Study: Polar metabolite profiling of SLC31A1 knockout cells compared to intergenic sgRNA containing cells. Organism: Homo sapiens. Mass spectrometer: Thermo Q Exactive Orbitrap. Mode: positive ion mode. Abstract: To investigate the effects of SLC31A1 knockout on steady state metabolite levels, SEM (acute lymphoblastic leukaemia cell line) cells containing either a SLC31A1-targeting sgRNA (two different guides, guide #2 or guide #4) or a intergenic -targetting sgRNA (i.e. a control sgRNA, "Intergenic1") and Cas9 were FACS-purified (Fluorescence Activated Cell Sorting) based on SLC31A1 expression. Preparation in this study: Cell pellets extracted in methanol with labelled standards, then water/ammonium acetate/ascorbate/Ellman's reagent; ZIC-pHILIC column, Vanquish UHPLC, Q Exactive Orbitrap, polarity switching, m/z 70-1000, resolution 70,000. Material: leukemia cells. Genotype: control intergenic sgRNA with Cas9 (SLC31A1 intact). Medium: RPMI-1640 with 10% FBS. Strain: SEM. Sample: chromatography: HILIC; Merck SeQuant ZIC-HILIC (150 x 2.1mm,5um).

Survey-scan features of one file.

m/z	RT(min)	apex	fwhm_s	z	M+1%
244.165	9.99	2.9e5	12	-	-
405.198	9.99	2.8e5	5	-	-
418.004	9.99	2.6e5	31	-	-
691.136	9.99	2.6e5	12	-	-
100.039	9.99	2.5e5	23	-	-
237.196	9.99	2.2e5	10	-	-
710.114	10.01	4.9e5	12	-	-
144.066	10.01	4.4e5	9	-	-
116.034	10.01	1.8e5	12	-	-
300.006	10.01	1.5e5	13	-	-
336.140	10.01	1.4e5	10	-	-
113.071	10.01	1.1e5	10	-	-
162.076	10.03	8.7e5	9	-	-
716.155	10.03	4.1e5	13	1	42
92.046	10.03	3.8e5	7	-	-
88.039	10.03	3.5e5	10	-	-
184.044	10.03	3.0e5	7	-	-
133.061	10.03	2.7e5	22	-	-
125.107	10.03	1.9e5	6	-	-
257.149	10.03	1.9e5	266	-	-
358.122	10.03	1.8e5	6	-	-
184.110	10.03	1.5e5	9	-	-
529.048	10.03	1.5e5	12	-	-
126.091	10.03	1.3e5	17	-	-
664.455	10.03	1.2e5	28	-	-
77.027	10.03	1.2e5	5	-	-
214.071	10.05	2.7e5	59	-	-
184.104	10.05	2.2e5	5	-	-
121.045	10.05	1.6e5	5	-	-
204.044	10.05	1.5e5	12	-	-
206.050	10.05	1.2e5	12	-	-
306.075	10.07	5.7e5	9	-	-
376.026	10.07	3.4e5	10	-	-
530.054	10.07	3.2e5	9	-	-
272.999	10.07	1.8e5	12	-	-
70.065	10.07	1.3e5	9	-	-
74.023	10.07	1.2e5	28	-	-
398.081	10.09	1.1e6	9	-	-
164.055	10.09	4.5e5	23	-	-
663.452	10.09	2.3e5	193	-	-
125.038	10.09	2.0e5	15	-	-
307.063	10.09	1.6e5	6	-	-
176.962	10.09	1.6e5	7	-	-
272.980	10.09	1.0e5	7	-	-
215.016	10.11	2.1e5	7	-	-
146.045	10.11	2.1e5	17	-	-
378.068	10.11	1.9e5	10	-	-
321.093	10.11	1.8e5	12	-	-
148.066	10.11	1.7e5	14	-	-
212.015	10.11	1.7e5	27	-	-
208.081	10.11	1.4e5	16	-	-
147.073	10.11	1.2e5	8	-	-
491.032	10.11	1.2e5	7	-	-
760.582	10.11	1.2e5	24	-	-
201.087	10.11	1.1e5	10	-	-
195.003	10.13	3.6e5	8	-	-
219.098	10.13	1.5e5	28	-	-
310.113	10.13	1.5e5	8	-	-
250.998	10.15	2.8e5	7	-	-
331.002	10.15	1.7e5	16	-	-
82.014	10.15	1.5e5	36	-	-
292.102	10.15	1.1e5	19	-	-
250.051	10.16	8.2e5	30	-	-
293.097	10.16	6.8e5	9	-	-
450.018	10.16	2.5e5	15	-	-
448.047	10.16	1.7e5	10	-	-
230.140	10.16	1.7e5	38	-	-
681.481	10.16	1.3e5	14	-	-
328.125	10.16	1.3e5	6	-	-
277.054	10.16	1.2e5	14	-	-
395.994	10.16	1.2e5	27	-	-
489.187	10.16	1.0e5	9	-	-
489.114	10.18	4.8e5	12	1	29
271.103	10.18	3.5e5	13	-	-
277.150	10.18	2.3e5	14	-	-
148.080	10.18	2.3e5	39	-	-
287.158	10.18	1.3e5	9	-	-
110.057	10.18	1.1e5	22	-	-
321.053	10.20	1.0e6	14	1	18
301.053	10.20	2.1e5	9	-	-
308.097	10.20	1.7e5	22	-	-
234.108	10.20	1.7e5	12	-	-
431.079	10.20	1.3e5	16	-	-
190.071	10.22	3.1e5	35	-	-
126.055	10.22	1.4e5	28	-	-
112.050	10.22	1.1e5	15	-	-
310.049	10.22	1.1e5	48	-	-
97.991	10.22	1.1e5	27	-	-
127.087	10.22	1.0e5	6	-	-
166.063	10.24	3.3e5	14	-	-
348.070	10.24	2.3e5	19	-	-
110.071	10.24	1.5e5	24	-	-
210.035	10.24	1.4e5	13	-	-
226.180	10.24	1.3e5	251	-	-
275.134	10.24	1.1e5	7	-	-
188.052	10.26	3.1e5	13	-	-
259.092	10.26	1.9e5	17	-	-
166.080	10.26	1.6e5	22	-	-
303.177	10.26	1.5e5	9	-	-
121.069	10.26	1.4e5	19	-	-
